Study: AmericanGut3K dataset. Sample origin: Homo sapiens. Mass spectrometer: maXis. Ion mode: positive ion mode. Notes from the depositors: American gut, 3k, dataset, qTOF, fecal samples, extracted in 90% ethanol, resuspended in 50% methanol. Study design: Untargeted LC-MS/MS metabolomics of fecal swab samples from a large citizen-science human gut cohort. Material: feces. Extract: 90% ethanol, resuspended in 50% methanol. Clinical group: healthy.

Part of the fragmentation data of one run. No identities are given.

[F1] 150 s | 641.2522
371.2266	100
133.0849	20
372.2297	17
89.0590	14
271.0319	12
177.1105	10
156.0109	8

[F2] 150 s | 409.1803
407.1877	100
409.1844	17
349.1829	13

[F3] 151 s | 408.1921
408.1915	100
349.1826	51
350.1867	10

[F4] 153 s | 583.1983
583.2033	100
567.2697	17
463.2550	17
464.2502	12
483.2706	9
233.1505	7
580.1802	6
333.1190	6
309.1802	6
581.2739	6
581.3990	5
111.0415	5
316.0871	5
395.0700	5
438.2139	5
133.0842	5
362.1819	5
563.2414	5

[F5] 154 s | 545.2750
545.2740	100
86.0982	19
89.0591	17
517.2879	14
129.1012	13
215.0841	12
460.1818	11
247.1327	11
214.1531	10
242.1513	10
215.1400	9
305.1296	9
142.0340	9
461.2008	9
543.1699	9
291.1368	9
363.1447	9
386.1783	9

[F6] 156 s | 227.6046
205.0902	100
207.0530	50
161.0650	48
183.0775	44
163.0275	34
145.0170	20
189.0447	13
181.0355	10
139.0520	9
196.0838	7
225.0602	7
174.0703	7
208.0577	5
148.0552	5

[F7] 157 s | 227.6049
205.0907	100
161.0630	42
207.0527	34
183.0776	33
189.0421	22
163.0271	21
145.0177	18
139.0510	13
174.0715	11
126.0451	10
181.0383	9
225.0646	7
100.9910	7
205.0336	7
148.0590	5
206.0970	4

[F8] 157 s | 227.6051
205.0912	100
207.0530	62
161.0644	50
183.0744	42
189.0421	28
145.0171	23
181.0393	17
174.0723	17
139.0491	16
163.0299	12
148.0565	10
208.0552	8
89.0616	7
124.9906	6
196.0851	6
152.0573	6
177.0438	6
182.0436	6

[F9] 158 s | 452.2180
452.2176	100
393.2103	48
394.2136	8

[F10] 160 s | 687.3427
687.3427	100
525.2856	12
685.2731	6
526.3008	5
147.0896	2
133.0842	2
671.3163	2
684.3898	2
487.2447	1
244.1322	1
665.8056	1
431.2529	1
115.0224	1
195.0188	1
672.4174	1
527.2914	1
447.1523	1
232.0760	1

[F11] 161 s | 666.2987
569.3135	100
503.3033	27
570.3177	26
571.3110	6
277.0950	5
504.3059	5
87.0428	4
637.7063	4
372.6584	4

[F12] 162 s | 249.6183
227.1030	100
207.0532	42
205.0905	42
233.0685	30
183.0779	28
161.0645	23
163.0270	22
139.0514	17
189.0429	14
174.0713	11
145.0151	9
225.0627	9
181.0389	8
126.0438	8
196.0872	8
89.0586	7
228.1060	7
229.1012	6

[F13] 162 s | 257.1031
257.1011	100
147.0364	29
182.0566	17
160.0434	15
249.0394	13
235.0907	12
179.0002	12
138.0308	10
205.0119	10
89.0600	8
204.0723	8
203.0027	7
181.0666	7
183.0610	5
176.9865	4
226.0893	4
147.0001	4
116.9621	4

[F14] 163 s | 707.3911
249.1166	100
478.2538	12
250.1192	5
478.7567	4

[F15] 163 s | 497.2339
497.2368	100
495.2426	68

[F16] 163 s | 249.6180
227.1026	100
207.0529	38
205.0903	37
161.0642	29
183.0772	21
163.0270	19
233.0683	17
189.0434	15
145.0167	11
196.0838	9
89.0581	7
139.0511	7
181.0376	6
126.0420	6
225.0639	5
218.0992	5

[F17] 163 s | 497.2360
495.2404	100
497.2355	26
437.2344	11

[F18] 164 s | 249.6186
227.1038	100
205.0896	57
207.0526	39
233.0673	33
161.0636	32
183.0778	26
189.0422	24
163.0282	19
181.0387	18
174.0713	15
225.0652	11
196.0859	9
218.0983	7
206.0951	6
126.0406	6
248.1120	5
145.0156	5

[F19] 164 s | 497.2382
495.2409	100
497.2400	11
437.2351	10

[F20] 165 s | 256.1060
256.1050	100
205.0908	23
207.0537	13
139.0536	12
147.0373	11
174.0741	11
251.0811	9
233.0681	9
183.0760	9
193.1360	7
204.0756	6
160.9921	6
117.0729	5
146.0439	5
196.0829	5
184.0795	5
231.0536	5
216.1147	5

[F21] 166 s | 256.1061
256.1064	100
227.1035	21
148.0574	15
161.0623	15
203.0730	14
183.0778	13
239.0574	12
189.0489	11
196.0764	10
204.0740	9
133.0839	9
152.0605	9
163.0302	9
129.1051	8
239.1355	8
118.0285	8
234.0990	8
205.0880	8

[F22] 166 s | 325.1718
182.0805	100
164.0701	74
136.0752	27
183.0840	22
124.0761	15
165.0722	8

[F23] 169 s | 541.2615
539.2670	100
541.2628	42
481.2611	8

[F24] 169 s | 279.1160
279.1157	100
147.0370	62
160.0450	25
249.0427	22
86.0964	21
235.0921	21
182.0559	19
204.0720	18
218.1013	16
205.0179	15
205.0826	11
89.0583	11
120.0831	11
161.0659	11
168.0514	11
183.0775	10
248.0298	10
231.0292	10

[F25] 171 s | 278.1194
278.1191	100
227.1032	23
183.0773	19
161.0649	17
146.0402	15
168.0537	12
205.0887	12
86.0977	11
155.0468	11
139.0432	10
234.0922	10
196.0851	10
251.0759	9
120.0107	6
203.0565	6
140.0523	6
131.0020	5
215.0601	5

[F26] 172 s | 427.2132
427.2174	100
89.0582	64
133.0833	31
135.0211	20
416.7294	18
264.1129	17
177.1075	16
308.1430	15
375.2014	15
242.1014	13
134.0536	12
425.1812	12
424.1725	11
425.2563	11
179.0521	11
215.1408	10
223.1329	10
419.2142	10

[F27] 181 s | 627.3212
627.3191	100
569.3160	10
624.0376	9
624.3668	4
337.1701	3
570.3153	3
290.9450	2
89.0645	2
625.0433	2
625.3099	1
270.1779	1
204.9673	1
212.9150	1
625.3661	1
607.3292	1
215.1331	1
331.9526	1
247.9252	1

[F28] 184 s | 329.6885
89.0597	100
133.0847	61
166.0878	56
144.0768	55
177.1099	19
188.1060	16
210.1152	16
221.1358	11
175.0950	8
131.0750	7
232.1302	6
134.0882	6
283.1754	5
178.1225	5
135.0995	4
243.1193	4

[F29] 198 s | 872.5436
872.5446	100
89.0604	31
133.0857	31
177.1120	13
855.5061	11
87.0447	5
221.1363	4
131.0674	3
134.0870	2
856.5074	2
175.0908	2
90.0654	2
219.1180	2
201.1239	2
528.2414	2
857.5214	2
870.5154	2
245.1514	2

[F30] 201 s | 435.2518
133.0861	100
89.0603	86
177.1125	68
221.1361	53
155.0996	52
87.0452	27
103.0374	25
199.1273	23
243.1520	22
124.0812	20
102.0682	15
134.0851	14
131.0699	13
228.1280	12
207.1159	11
147.0606	10
206.1109	10
235.1126	10

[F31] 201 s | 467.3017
133.0847	100
89.0591	86
461.2675	59
177.1105	46
465.2538	39
450.2789	32
458.7902	30
221.1358	29
210.1149	24
461.7684	24
188.1022	22
232.1291	22
144.0772	18
199.1249	13
166.0904	12
459.2871	12
450.7773	12
276.1559	12

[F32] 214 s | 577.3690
89.0593	100
133.0841	96
177.1116	78
571.3372	43
568.8585	34
569.3567	30
144.0782	30
221.1372	25
103.0380	24
571.8364	22
575.3198	21
147.0668	20
166.0886	20
235.1162	20
574.2936	18
254.1455	17
155.1000	17
265.1659	17

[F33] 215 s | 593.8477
89.0594	100
133.0848	81
177.1119	39
166.0889	23
221.1387	20
232.1302	17
144.0779	17
175.0951	15
210.1146	13
254.1411	13
188.1026	13
593.8425	11
90.0637	10
178.1128	10
591.3664	9
590.8685	8
87.0455	8
155.0976	8

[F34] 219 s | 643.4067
133.0839	100
634.8963	76
89.0597	74
177.1111	62
643.4084	59
637.3796	52
637.8754	31
635.8925	30
232.1293	27
635.3970	22
188.1033	19
626.8778	18
295.6927	15
87.0447	15
276.1562	15
641.8574	14
243.1468	13
144.0808	13

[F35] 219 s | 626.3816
623.0328	100
133.0849	38
89.0593	29
177.1106	27
624.0323	24
221.1385	15
199.1231	12
265.1651	9
243.1505	7
245.9345	6
134.0876	6
626.3786	5
155.0995	5
124.0785	5
622.0330	5
541.0117	5
624.3479	4

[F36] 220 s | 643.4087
133.0855	100
89.0586	63
177.1109	45
643.4059	45
634.8983	35
637.3745	27
635.3998	18
221.1339	18
210.1128	17
144.0745	15
166.0892	15
87.0453	14
626.3777	14
131.0683	13
155.0964	13
635.9123	12
90.0642	10
637.8793	10

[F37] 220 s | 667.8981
667.9019	100
133.0848	56
89.0587	46
659.3892	37
665.4215	37
665.9236	26
656.9135	24
177.1104	22
221.1365	13
188.1014	12
660.3901	11
659.8934	11
657.3934	10
166.0895	7
131.0726	7
657.9105	7
298.1660	5
252.1667	4

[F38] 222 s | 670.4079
133.0847	100
89.0588	74
177.1116	61
667.8930	27
265.1640	22
243.1517	21
221.1372	20
124.0791	15
80.0542	13
87.0452	10
155.0973	10
212.1321	10
199.1219	10
668.4122	10
117.0918	9
659.3910	9
131.0711	8
667.3631	8

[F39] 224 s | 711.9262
711.9266	100
133.0862	41
89.0591	40
709.9540	40
709.4493	37
700.9312	29
177.1114	24
166.0862	12
703.4151	12
701.4344	12
265.1666	10
703.9121	8
709.3650	8
702.4260	8
221.1331	6
175.0977	6
131.0721	5
285.1587	5

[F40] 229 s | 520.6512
133.0856	100
177.1112	69
89.0600	59
155.0988	25
221.1360	23
102.0674	21
124.0790	20
80.0558	15
87.0449	14
188.1024	12
146.0942	11
199.1268	9
243.1501	8
175.0916	7
166.0893	7
90.0635	6
164.1034	5
265.1601	5

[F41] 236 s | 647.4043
215.1278	100
629.3723	27
647.4030	23
303.1792	19
216.1304	18
133.0848	13
611.3667	13
243.1634	9
89.0601	9
348.2033	7
177.1105	7
141.0908	4
117.0890	4
259.1634	4
580.4222	4

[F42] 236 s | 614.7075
133.0847	100
177.1101	48
89.0595	46
221.1362	43
188.1016	26
144.0747	21
199.1212	18
168.1052	16
146.0928	16
87.0458	14
243.1187	13
607.3671	12
243.1473	10
608.0302	10
230.1550	10
265.1658	9
131.0710	9
283.1771	8

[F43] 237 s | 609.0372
133.0843	100
89.0599	80
155.0990	70
177.1103	64
124.0810	63
199.1253	57
265.1669	34
283.1767	25
221.1360	25
243.1529	24
303.1698	23
164.1048	20
175.0975	20
87.0429	20
606.3244	19
208.9683	17
80.0568	17
546.0624	16

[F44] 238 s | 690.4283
690.4310	100
215.1282	44
303.1774	17
89.0592	9
133.0876	9
673.3979	9
259.1492	9
177.1118	8
655.3755	6
115.0763	5
241.1429	4
260.1501	4
166.0874	4
197.1190	4
171.0958	4
674.4056	4
675.4021	4
221.1425	3

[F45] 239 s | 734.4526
734.4562	100
215.1259	59
259.1547	23
699.4112	13
717.4227	12
133.0843	11
303.1747	10
347.2054	9
217.1312	8
89.0605	6
197.1171	6
518.8149	5
730.9520	5
216.1296	5
391.2270	5
732.9152	5
221.1360	4
117.0682	4

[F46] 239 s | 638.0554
89.0587	100
133.0848	100
177.1122	60
221.1404	52
155.1004	44
265.1597	44
146.0903	32
87.0450	29
131.0691	29
178.1130	28
124.0784	25
175.0929	22
635.3483	21
188.1005	21
331.1599	20
134.0887	17
199.1218	17
309.1893	17

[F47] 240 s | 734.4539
734.4554	100
215.1275	45
717.4329	10
259.1537	9
125.0952	7
133.0837	7
303.1769	7
241.1468	7
89.0585	5
347.2116	5
177.1110	4
502.7207	4
265.1647	4
699.4140	4
87.0416	4
700.4163	4
472.5309	4
117.0887	4

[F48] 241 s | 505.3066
503.2824	100
89.0583	55
133.0847	50
177.1102	45
124.0808	34
146.0932	23
221.1385	21
210.1175	15
155.0966	13
168.1041	13
113.0545	12
175.1014	12
265.1808	12
80.0543	12
157.0877	11
199.1253	11
209.7659	11
102.0677	11

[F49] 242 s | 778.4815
778.4800	100
215.1268	77
89.0602	15
133.0874	15
303.1823	10
762.4601	8
197.1182	8
744.4495	8
216.1266	7
259.1494	7
245.1513	6
105.0718	5
389.1805	5
291.1647	4
761.4597	4
265.1440	4
131.0716	4
632.8658	4

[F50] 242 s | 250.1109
250.1095	100
182.0481	53
183.0554	7
226.9642	4
143.9730	4
223.0945	4
125.0511	3
203.8954	3
191.0241	3
240.1227	3
228.0733	3
175.0958	3
207.9683	2
151.0584	2

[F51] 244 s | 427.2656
427.2661	100
425.1770	40
117.0906	14
175.1327	10
365.1533	6
133.0875	5
121.0762	5
274.1221	4
305.1218	4
124.0807	4
234.1749	4
425.3075	4
155.0895	3
412.3220	3
118.0944	3
223.1322	3
163.1103	3
177.1122	3

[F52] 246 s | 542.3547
199.1313	100
133.0869	44
89.0590	37
542.3568	35
507.3141	31
177.1167	16
166.0911	16
200.1366	14
102.0671	14
354.1165	13
87.0425	13
199.0991	12
435.2571	12
535.3178	10
195.1238	10
331.2008	10
190.1178	9
325.0980	9

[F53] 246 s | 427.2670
427.2650	100
425.1788	32
365.1555	9
89.0600	7
177.1134	5
133.0838	5
121.0733	5
367.1745	5
307.1841	4
306.1448	4
119.0870	4
116.0696	4
163.1097	3
199.1497	3
309.1634	3
165.1042	3
198.1213	3
305.1384	3

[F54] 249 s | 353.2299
353.2281	100
269.1079	12
305.1252	10
339.0039	3
95.0886	3
334.6765	3
213.1706	3
253.1482	3
230.1020	3
350.6874	3
173.0426	3
293.1344	3
198.1511	3
283.9504	3
348.3333	2
202.9072	2
271.9692	2
351.2017	2

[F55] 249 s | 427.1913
427.1935	100
367.1729	20
425.2255	8
305.1654	7
315.1952	7
425.3062	7
285.0781	6
110.0673	6
118.0365	6
155.0902	6
135.1159	5
227.0656	5
305.1281	5
190.1186	5
382.9468	5
251.1743	5
307.1557	5
391.2204	5

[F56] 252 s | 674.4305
199.1319	100
674.4379	53
89.0569	45
133.0844	24
188.1030	23
177.1124	21
124.0789	16
552.2753	14
672.3797	12
166.0870	11
627.2958	11
243.1384	10
221.1362	10
287.2041	10
317.7223	10
460.3069	9
175.0962	9
200.1385	9

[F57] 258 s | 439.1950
439.1930	100
319.1543	11
119.0833	10
437.1815	10
377.1624	8
437.2549	7
231.1721	7
237.1599	7
183.1013	6
225.1560	6
272.1497	6
344.1539	6
120.0897	5
159.1176	5
380.1817	5
365.2829	5
109.0988	5
193.1628	5

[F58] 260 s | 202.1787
202.1783	100
174.1822	20
184.1687	20
183.1591	4
184.2081	4
175.1871	4
185.1698	4
199.9851	4
141.1280	4
159.1177	4
159.9626	2

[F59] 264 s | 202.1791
202.1779	100
174.1835	60
184.1697	17
175.1876	10
156.9859	4
183.1485	4
98.9763	3
115.9803	3
129.0893	3
173.0063	3
185.1668	3
125.0925	2

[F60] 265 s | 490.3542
490.3502	100
430.3321	59
273.2186	24
412.3168	19
472.3501	19
383.2956	13
431.3307	10
256.2126	10
161.1297	9
83.0531	8
355.1890	8
159.1133	8
432.3403	8
413.3206	8
178.1194	7
131.0840	6
191.1476	6
377.2790	6

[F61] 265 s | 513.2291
513.2313	100
453.2028	25
497.3268	20
393.1789	13
511.2409	13
89.0609	12
453.2453	12
155.1494	11
138.0959	11
184.1797	10
199.1273	10
392.2859	10
480.3820	9
147.1183	9
169.1226	9
315.0080	8
457.1265	8
285.1225	8

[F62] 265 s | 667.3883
667.3870	100
177.1101	19
123.1155	14
89.0616	12
133.0855	12
308.0746	11
312.6634	11
508.6205	10
169.1171	9
81.0334	9
313.1751	9
429.1311	9
334.0574	9
569.1826	8
314.1716	8
199.0313	8
254.1396	8
276.1446	8

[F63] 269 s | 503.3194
503.3202	100
83.0857	14
188.1065	13
501.7227	13
367.2469	12
501.3026	12
426.3904	12
429.2513	12
470.2280	12
199.1281	11
142.0306	11
177.0919	11
329.1855	11
123.0808	11
185.0854	11
133.0876	10
145.0481	10
305.1674	10

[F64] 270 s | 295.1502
295.1483	100
235.1310	30
177.1222	9
93.0689	9
277.2198	8
153.1280	8
279.2361	5
229.0424	5
249.2266	5
203.1386	5
173.1485	5
230.0642	5
253.1046	5
119.0834	4
153.9628	4
85.0669	4
275.2011	4
279.0862	4

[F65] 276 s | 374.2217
237.1486	100
177.1280	52
238.1505	32
372.2432	17
259.1435	12
355.1546	12
159.1157	11
297.9901	11
239.1627	9
121.0646	9
129.0717	9
81.0674	8
196.9545	8
119.0754	8
141.0323	8
281.1730	8
349.0019	8
90.0515	7

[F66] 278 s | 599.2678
599.2653	100
597.2877	28
539.2417	26
479.2292	17
217.1570	16
540.2484	15
419.1974	14
574.3421	12
477.9961	11
237.1487	10
243.1451	10
177.1118	10
322.1963	10
468.2566	10
539.2917	10
120.0800	9
567.5952	9
164.0944	9

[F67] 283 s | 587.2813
587.2860	100
299.1369	63
585.2939	23
239.1155	12
300.1423	11
256.1186	9
558.0210	9
271.1473	9
212.1667	9
273.1689	8
199.1217	8
303.1090	8
175.0912	8
281.1328	7
498.7003	7
257.1269	7
301.1567	7
465.2285	7

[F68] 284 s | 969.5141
189.0742	100
335.1336	32
171.0662	29
457.3357	23
239.0928	13
321.1160	10
190.0802	9
303.1075	9
503.3293	8
467.1652	6
129.0726	6
649.3944	6
673.4003	6
318.1266	6
111.0402	5
147.0698	5
225.0736	5
322.1367	5

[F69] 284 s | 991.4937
489.1551	100
991.4814	79
343.0957	13
283.0770	11
81.0322	10
467.1752	9
490.1667	9
944.4859	9
175.1087	8
118.0832	8
587.1537	8
203.1789	7
547.3650	7
963.4504	7
988.5511	7
330.1602	7
548.3342	7
110.8888	6

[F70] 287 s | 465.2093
465.2125	100
405.1891	26
147.1145	20
383.0527	16
407.2048	15
345.1664	15
325.2485	12
285.1435	12
406.1779	10
95.0478	10
163.1120	8
321.1775	8
445.2948	8
148.0668	8
446.2804	8
79.0500	7
122.0691	7
328.1348	6

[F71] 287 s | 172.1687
172.1655	100
150.0153	11
117.0712	8
142.9651	7
88.0743	6

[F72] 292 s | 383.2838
171.1374	100
172.1401	11
365.2529	8

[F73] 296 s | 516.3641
171.1371	100
514.3584	25
497.3320	15
172.1407	11
133.0845	5
498.3353	5
89.0595	5

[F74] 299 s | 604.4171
171.1370	100
602.4115	55
585.3865	16
172.1398	13
133.0844	7
586.3901	5
89.0595	4
